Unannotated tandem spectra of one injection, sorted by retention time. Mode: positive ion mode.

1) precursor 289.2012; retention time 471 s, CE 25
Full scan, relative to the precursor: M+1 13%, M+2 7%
strong (>30%): 171.0139 202.0777 239.1128
medium (5-30%): 153.0032 227.2004 155.0188 57.0699 205.1062 221.1027 270.8409 150.0560 122.0546

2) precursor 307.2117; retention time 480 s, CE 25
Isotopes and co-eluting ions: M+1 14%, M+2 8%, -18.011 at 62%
strong (>30%): 171.0139 307.2117 239.1128
medium (5-30%): 155.0190 223.1179 172.0136 240.1142

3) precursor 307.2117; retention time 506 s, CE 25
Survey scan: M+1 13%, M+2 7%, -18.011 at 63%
strong (>30%): 171.0139 307.2117 239.1128
medium (5-30%): 153.0034 221.1024 289.2012 155.0190 223.1179 172.0136 240.1138
weak (<5%): 290.2031 137.0085

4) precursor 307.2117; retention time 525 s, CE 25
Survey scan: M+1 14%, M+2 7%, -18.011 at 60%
strong (>30%): 171.0139 307.2117 239.1128
medium (5-30%): 155.0190 223.1179 240.1139 172.0137

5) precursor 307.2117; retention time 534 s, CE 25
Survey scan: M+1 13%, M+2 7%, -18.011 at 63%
strong (>30%): 171.0139 307.2117 239.1128
medium (5-30%): 155.0190 223.1180 172.0137 240.1140

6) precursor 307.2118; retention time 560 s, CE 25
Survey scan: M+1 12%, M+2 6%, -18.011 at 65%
strong (>30%): 171.0140 307.2117 239.1128
medium (5-30%): 153.0033 221.1023 155.0190 289.2011 223.1179 172.0137 240.1145
weak (<5%): 137.0086 290.2028

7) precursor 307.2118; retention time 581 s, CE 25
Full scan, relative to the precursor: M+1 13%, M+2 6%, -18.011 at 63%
strong (>30%): 171.0139 307.2117 239.1128
medium (5-30%): 155.0191 223.1180 172.0137 240.1139
weak (<5%): 153.0035

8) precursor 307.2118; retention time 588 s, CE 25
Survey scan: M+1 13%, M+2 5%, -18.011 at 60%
strong (>30%): 171.0140 307.2117 239.1128 153.0034
medium (5-30%): 221.1024 155.0191 289.2012 223.1180 172.0137 137.0086 240.1140
weak (<5%): 290.2030 202.0777

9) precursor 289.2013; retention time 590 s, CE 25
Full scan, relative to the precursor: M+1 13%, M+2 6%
strong (>30%): 171.0140 202.0777 239.1133 153.0034
medium (5-30%): 227.2013 150.9353 155.0194 166.9681

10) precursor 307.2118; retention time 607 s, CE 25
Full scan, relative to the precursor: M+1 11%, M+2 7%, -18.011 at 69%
strong (>30%): 171.0139 307.2118 239.1129
medium (5-30%): 155.0190 223.1180 172.0136 240.1138
weak (<5%): 153.0034

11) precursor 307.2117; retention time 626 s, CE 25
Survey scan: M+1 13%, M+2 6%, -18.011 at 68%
strong (>30%): 171.0140 307.2118 239.1128 153.0034
medium (5-30%): 221.1023 155.0191 289.2012 223.1180 172.0139
weak (<5%): 290.2031 240.1146 202.0777 137.0085

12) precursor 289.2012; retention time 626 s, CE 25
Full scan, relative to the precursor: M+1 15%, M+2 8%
strong (>30%): 171.0140 202.0777 153.0035 150.9391
medium (5-30%): 155.0196 227.2010 72.0565 264.7034 65.9055 270.3273

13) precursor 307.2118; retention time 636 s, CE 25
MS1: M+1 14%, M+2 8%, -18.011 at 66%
strong (>30%): 171.0139 307.2117 239.1128
medium (5-30%): 155.0190 172.0137 223.1180 240.1144
weak (<5%): 194.0297 202.0777

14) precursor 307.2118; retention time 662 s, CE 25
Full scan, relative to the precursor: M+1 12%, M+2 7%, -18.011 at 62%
strong (>30%): 171.0140 307.2118 239.1128
medium (5-30%): 153.0033 221.1023 289.2015 155.0190 223.1179 172.0135 240.1140
weak (<5%): 202.0777 290.2031 137.0084

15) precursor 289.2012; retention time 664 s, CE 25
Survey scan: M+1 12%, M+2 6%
strong (>30%): 171.0141 202.0777 227.2003 239.1130
medium (5-30%): 232.8211 57.0700 112.1495 285.2603 61.0512 132.1159 185.9805

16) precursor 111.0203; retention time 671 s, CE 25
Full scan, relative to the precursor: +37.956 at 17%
strong (>30%): 87.0041 97.0095 96.0093
medium (5-30%): 106.0148 90.9477 88.0042 72.9372 108.9582

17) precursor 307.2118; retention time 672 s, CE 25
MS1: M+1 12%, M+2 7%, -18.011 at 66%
strong (>30%): 171.0140 307.2118 239.1128
medium (5-30%): 155.0191 223.1179 172.0138 240.1141
weak (<5%): 202.0777 153.0034 194.0297

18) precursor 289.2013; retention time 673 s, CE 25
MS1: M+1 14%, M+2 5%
strong (>30%): 171.0138 202.0777
medium (5-30%): 227.2004 221.1019 150.9541 57.0700 278.7739 76.0715 150.9326 71.9103 65.0211

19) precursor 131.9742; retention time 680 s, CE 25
strong (>30%): 88.0043 89.0020 86.0964 115.9640
medium (5-30%): 97.0095 117.9594 98.0072 116.9718 113.9635 90.9477 72.9371
weak (<5%): 100.0138 118.9673 78.9990

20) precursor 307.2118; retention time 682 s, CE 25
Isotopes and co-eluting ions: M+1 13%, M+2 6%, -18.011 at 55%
strong (>30%): 171.0140 307.2118 239.1130 153.0034
medium (5-30%): 221.1024 155.0191 289.2015 223.1179 172.0138 202.0777
weak (<5%): 137.0085 240.1139 290.2039

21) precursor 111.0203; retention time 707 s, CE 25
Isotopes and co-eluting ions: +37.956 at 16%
strong (>30%): 87.0041 97.0095 96.0093
medium (5-30%): 106.0148 90.9477 108.9583 72.9372 88.0042
weak (<5%): 111.0202 99.0135

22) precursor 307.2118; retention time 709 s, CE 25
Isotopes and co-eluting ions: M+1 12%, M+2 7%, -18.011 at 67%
strong (>30%): 171.0139 307.2117 239.1128
medium (5-30%): 153.0033 289.2013 155.0190 221.1024 223.1180 172.0135 240.1139 202.0777
weak (<5%): 290.2024 154.0029 137.0088

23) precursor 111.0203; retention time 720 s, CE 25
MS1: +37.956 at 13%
strong (>30%): 87.0041 97.0095 96.0093
medium (5-30%): 106.0148 90.9477 108.9582 72.9372 88.0043
weak (<5%): 111.0203

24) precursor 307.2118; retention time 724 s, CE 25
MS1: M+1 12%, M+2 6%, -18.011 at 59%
strong (>30%): 171.0140 307.2117 239.1128
medium (5-30%): 155.0191 223.1180 240.1139 172.0135 202.0777
weak (<5%): 194.0303 153.0035

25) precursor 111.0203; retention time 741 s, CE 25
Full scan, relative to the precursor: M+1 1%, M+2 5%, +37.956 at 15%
strong (>30%): 87.0040 97.0095 96.0093
medium (5-30%): 106.0148 90.9477 72.9371 108.9583 88.0041
weak (<5%): 111.0204 77.9987

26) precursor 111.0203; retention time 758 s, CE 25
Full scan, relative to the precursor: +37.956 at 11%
strong (>30%): 87.0040 97.0095 96.0093
medium (5-30%): 90.9477 106.0148 108.9582 72.9371 88.0042
weak (<5%): 111.0201

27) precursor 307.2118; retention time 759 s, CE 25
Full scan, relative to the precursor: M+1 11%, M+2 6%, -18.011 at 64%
strong (>30%): 171.0140 239.1128 307.2116
medium (5-30%): 155.0191 223.1180 202.0777 240.1139 194.0298
weak (<5%): 172.0128 153.0033

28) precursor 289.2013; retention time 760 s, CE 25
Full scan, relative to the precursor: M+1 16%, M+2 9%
strong (>30%): 202.0777 171.0137 227.2008
medium (5-30%): 72.9965 94.0027 82.9283

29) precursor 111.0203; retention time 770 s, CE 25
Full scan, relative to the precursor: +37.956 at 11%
strong (>30%): 87.0041 88.0043 77.9988
medium (5-30%): 97.0095 90.9477 72.9371 96.0092 108.9582

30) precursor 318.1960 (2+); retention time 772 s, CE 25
strong (>30%): 133.0858 202.0777 89.0597 173.5440
medium (5-30%): 102.0674 348.1589 98.4272 188.6332 279.9195 84.2716 213.7933 236.5854 191.8504 333.2216

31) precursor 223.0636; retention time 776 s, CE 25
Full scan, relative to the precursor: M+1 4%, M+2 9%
strong (>30%): 177.1273
medium (5-30%): 178.1307 159.9691 113.9637 131.9743 155.9747 200.9725 141.9585 223.0635 177.9564 202.0777 137.0961
weak (<5%): 156.9823 182.9853 149.0234 132.9588

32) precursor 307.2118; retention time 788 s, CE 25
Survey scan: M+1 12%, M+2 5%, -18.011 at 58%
strong (>30%): 171.0139 307.2119 239.1129 153.0033
medium (5-30%): 221.1023 155.0189 289.2009 202.0777 223.1181 172.0134 240.1141
weak (<5%): 137.0082 185.8723 150.9275 157.8515 69.9740 290.2038

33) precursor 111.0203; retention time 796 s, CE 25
strong (>30%): 87.0041 97.0095 96.0093
medium (5-30%): 90.9477 106.0148 72.9371 108.9582
weak (<5%): 88.0042 99.0136 111.0201

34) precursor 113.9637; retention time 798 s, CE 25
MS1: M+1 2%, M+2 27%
strong (>30%): 91.0574
medium (5-30%): 73.0468
weak (<5%): 69.0699 79.0211 86.0600 79.0542 99.0061 90.9478 96.0807 81.0003

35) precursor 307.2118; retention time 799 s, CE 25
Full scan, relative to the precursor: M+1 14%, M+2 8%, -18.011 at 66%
strong (>30%): 171.0139 239.1128 307.2117
medium (5-30%): 155.0190 202.0777 223.1178 172.0134 240.1140 194.0299
weak (<5%): 84.8672 163.0394

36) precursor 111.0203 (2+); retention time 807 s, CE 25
strong (>30%): 87.0041 113.9636 88.0042 77.9988
medium (5-30%): 131.9742 115.9640 98.5120 99.5121 97.0095 90.9478 89.5068 133.9745 116.9717 96.0094
weak (<5%): 108.9582 87.5057 72.9371 78.9990 88.5060

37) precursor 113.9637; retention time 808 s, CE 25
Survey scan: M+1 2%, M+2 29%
strong (>30%): 91.0574
medium (5-30%): 73.0468 80.0344 79.0210 69.0699
weak (<5%): 86.0600 90.9477 79.0543 68.0496 96.0809

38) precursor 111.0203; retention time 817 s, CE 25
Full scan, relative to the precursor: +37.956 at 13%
strong (>30%): 87.0041 97.0095 96.0093
medium (5-30%): 90.9477 106.0148 72.9372 108.9583 88.0042
weak (<5%): 111.0203

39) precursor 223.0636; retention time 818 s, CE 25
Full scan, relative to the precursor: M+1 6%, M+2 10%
strong (>30%): 113.9636 141.9585 155.9747 159.9692 223.0636 200.9725 177.9562
medium (5-30%): 131.9742 202.0777 137.9642 132.9590 156.9825 149.0233 114.9481 150.9322 174.9934 204.0918 159.9455 182.9622 150.9520 150.9450 182.8835

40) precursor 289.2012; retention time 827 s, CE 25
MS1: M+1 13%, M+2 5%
strong (>30%): 202.0777 171.0143 150.9390
medium (5-30%): 75.9721 94.0483 128.8819 60.9270 122.9810 100.0443 92.9787

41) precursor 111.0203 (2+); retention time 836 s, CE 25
strong (>30%): 87.0041 113.9636 88.0042
medium (5-30%): 131.9742 77.9988 115.9640 98.5120 97.0095 99.5122 133.9746 90.9477 89.5068 87.5056 116.9718
weak (<5%): 96.0094 72.9372 108.9582 78.9989

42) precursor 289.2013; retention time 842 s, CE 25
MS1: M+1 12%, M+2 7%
strong (>30%): 202.0777 171.0140 95.8714 181.9566 227.2004
medium (5-30%): 275.3067 176.1355 86.9261 73.0897 83.8959

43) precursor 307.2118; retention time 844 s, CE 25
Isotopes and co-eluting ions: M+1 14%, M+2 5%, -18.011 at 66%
strong (>30%): 171.0139 307.2120 239.1129
medium (5-30%): 155.0190 223.1176 202.0777 194.0298 240.1138
weak (<5%): 172.0133 153.0032 215.8759 155.0120

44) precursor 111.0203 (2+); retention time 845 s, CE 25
strong (>30%): 87.0041 113.9636 88.0043 77.9988
medium (5-30%): 131.9742 115.9640 98.5120 99.5122 97.0095 89.5068 87.5057 90.9477 133.9746 116.9718 96.0094
weak (<5%): 72.9372 108.9583

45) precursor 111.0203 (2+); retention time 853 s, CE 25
strong (>30%): 87.0041 113.9636 98.5120 131.9742 96.0093 97.0095
medium (5-30%): 115.9640 108.5175 133.9745 99.5121 106.0147 154.9902 116.9718 90.9477 87.5056 111.0203 99.0135 72.9372 108.9582
weak (<5%): 88.0043 96.5107 138.9797

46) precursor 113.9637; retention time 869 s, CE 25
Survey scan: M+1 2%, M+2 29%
strong (>30%): 79.0543 86.0600 69.0699 96.0808 80.0345 91.0574 99.0060 90.9478 71.0292 55.0542
medium (5-30%): 108.0117 108.9584 72.9371

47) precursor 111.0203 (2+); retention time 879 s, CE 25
strong (>30%): 87.0041 113.9636 88.0043
medium (5-30%): 77.9988 131.9742 98.5120 115.9640 99.5122 89.5068 97.0095 90.9477 133.9746 87.5056 116.9718
weak (<5%): 96.0093 72.9372 108.9582 69.0448 88.5032

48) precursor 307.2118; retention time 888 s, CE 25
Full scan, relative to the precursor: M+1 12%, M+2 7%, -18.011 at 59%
strong (>30%): 171.0140 239.1129 307.2121
medium (5-30%): 155.0189 202.0777 223.1177 194.0300 172.0141
weak (<5%): 153.0028 160.9030 162.0816 89.1081 114.1089 102.9043

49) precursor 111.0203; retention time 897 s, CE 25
strong (>30%): 87.0041 97.0095 96.0093
medium (5-30%): 90.9477 106.0147 108.9582 72.9371 111.0203 88.0041 99.0136
weak (<5%): 69.0448 77.9988

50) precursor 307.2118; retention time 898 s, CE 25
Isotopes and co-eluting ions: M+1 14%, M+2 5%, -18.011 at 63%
strong (>30%): 171.0139 307.2121 239.1130
medium (5-30%): 153.0033 221.1021 155.0188 289.2013 202.0777 223.1173 240.1147 150.9279 290.2040 222.1025 172.0135 150.9396 86.9505 258.3234
weak (<5%): 152.9965 83.9073 155.1949 114.8649

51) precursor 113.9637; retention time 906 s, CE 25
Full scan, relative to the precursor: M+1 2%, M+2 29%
strong (>30%): 71.0292 69.0700 79.0541 96.0807 86.0600 90.9477 90.0008 68.0494 72.9371 91.0008 91.0576 97.0646 57.0360
medium (5-30%): 56.8935 71.0851

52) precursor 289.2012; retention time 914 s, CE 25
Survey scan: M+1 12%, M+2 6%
strong (>30%): 202.0777 227.2010 171.0139 140.1237 178.0690 57.0700
medium (5-30%): 162.1761 191.8820 64.9448 224.9478 62.0776

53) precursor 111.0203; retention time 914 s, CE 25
strong (>30%): 87.0041 88.0043
medium (5-30%): 77.9988 97.0095 90.9477 72.9371 108.9582
weak (<5%): 96.0094 69.0447

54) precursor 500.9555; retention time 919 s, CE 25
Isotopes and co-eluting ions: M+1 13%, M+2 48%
strong (>30%): 202.0777 150.9348 150.9283 120.9614 263.2492 465.2844 223.0525 144.0295 246.8321 193.0371 130.9382 126.9721
medium (5-30%): 124.1331

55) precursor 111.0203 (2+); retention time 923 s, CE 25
strong (>30%): 87.0041 98.5120 113.9636 131.9742 96.0093 97.0095
medium (5-30%): 108.5175 115.9640 133.9746 99.5122 154.9903 106.0148 90.9477 116.9718 111.0202 99.0135 72.9371 88.0042
weak (<5%): 77.9987 108.9582 87.5056 96.5110

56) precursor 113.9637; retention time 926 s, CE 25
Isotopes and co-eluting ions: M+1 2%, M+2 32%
strong (>30%): 69.0699 79.0543 96.0807 86.0601 68.0496 71.0292 91.0575 90.0008
medium (5-30%): 72.0808 72.9371 86.8996 100.9147 53.0703

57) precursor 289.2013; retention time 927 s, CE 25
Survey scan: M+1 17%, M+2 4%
strong (>30%): 202.0777 106.0863 150.9378 150.9313 227.1996 150.9573 186.8835
medium (5-30%): 153.9355

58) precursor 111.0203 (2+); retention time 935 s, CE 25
strong (>30%): 87.0041 98.5120 113.9636 131.9742 97.0095 96.0093
medium (5-30%): 108.5175 115.9640 133.9746 99.5121 154.9903 106.0148 90.9477 111.0202 116.9718 88.0043 99.0135
weak (<5%): 87.5057 108.9583 72.9371 156.9906 69.0448

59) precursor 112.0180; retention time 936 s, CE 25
strong (>30%): 97.0095 98.0072 106.0147
medium (5-30%): 107.0126 88.0044 100.0113 104.9517 89.0020 112.0180
weak (<5%): 79.9529 78.0363 59.9643

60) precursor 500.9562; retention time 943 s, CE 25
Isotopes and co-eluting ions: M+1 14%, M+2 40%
strong (>30%): 202.0777 448.4971
medium (5-30%): 425.6960 159.0117

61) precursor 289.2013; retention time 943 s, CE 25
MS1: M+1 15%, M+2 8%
strong (>30%): 202.0777 88.0758 227.2007 106.0862 150.9312 57.0700 150.9426
medium (5-30%): 110.8987 71.9564

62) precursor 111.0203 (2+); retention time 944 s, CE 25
strong (>30%): 87.0041 113.9636 88.0042
medium (5-30%): 131.9742 77.9988 98.5120 115.9640 99.5122 97.0095 89.5068 133.9746 90.9477 87.5057 96.0093 116.9718
weak (<5%): 72.9372 69.0448

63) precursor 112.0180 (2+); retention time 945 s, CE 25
strong (>30%): 88.0043 89.0020 115.9640 99.5122
medium (5-30%): 117.9594 98.0073 97.0095 100.5099 133.9745 88.5031 116.9718 135.9699 118.9673 202.0777 138.9799 88.5061 91.5049 173.5437
weak (<5%): 100.0110 112.0180 97.5112 140.9754

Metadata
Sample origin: Homo sapiens
MS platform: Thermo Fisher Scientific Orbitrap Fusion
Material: breast milk
Extract: methanol
Clinical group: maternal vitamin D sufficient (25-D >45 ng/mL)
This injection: vitamin d status: High; sample source: Maternal Breast Milk MS Ionization
Title: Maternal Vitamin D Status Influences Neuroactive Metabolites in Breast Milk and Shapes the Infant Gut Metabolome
